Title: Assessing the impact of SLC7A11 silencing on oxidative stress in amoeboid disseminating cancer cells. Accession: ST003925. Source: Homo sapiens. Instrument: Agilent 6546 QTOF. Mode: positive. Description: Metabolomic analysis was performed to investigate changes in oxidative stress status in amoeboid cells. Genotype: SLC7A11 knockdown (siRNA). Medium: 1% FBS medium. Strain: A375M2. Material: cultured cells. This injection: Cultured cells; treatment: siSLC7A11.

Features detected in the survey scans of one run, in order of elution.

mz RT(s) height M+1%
537.364 7 1.2e4 -
604.494 8 1.8e4 57
413.264 8 1.8e4 26
927.667 8 1.6e4 61
560.468 9 1.8e4 -
101.107 9 1.6e4 -
104.106 9 1.2e4 -
481.260 9 1.1e4 -
220.933 9 1.0e4 -
613.337 9 7.1e3 -
525.285 9 6.8e3 -
475.322 9 5.8e3 -
701.389 9 5.8e3 -
574.458 10 2.3e4 39
282.903 10 1.8e4 -
480.847 10 6.1e3 -
458.853 11 1.1e4 -
217.103 11 8.5e3 -
355.366 11 6.5e3 -
266.926 11 6.4e3 -
232.889 11 5.8e3 -
128.018 12 2.1e4 16
214.926 12 1.9e4 -
162.973 12 1.8e4 -
328.896 12 1.5e4 -
474.829 12 1.4e4 -
218.909 12 1.2e4 -
599.362 12 1.1e4 44
170.927 12 8.5e3 -
125.985 12 8.2e3 -
182.961 12 7.6e3 -
215.920 12 7.6e3 -
385.170 12 6.8e3 -
210.887 13 6.9e3 -
126.967 13 6.7e3 -
627.648 13 6.2e3 54
136.930 14 2.5e4 -
186.006 14 1.9e4 -
174.877 14 1.4e4 -
168.912 14 8.5e3 -
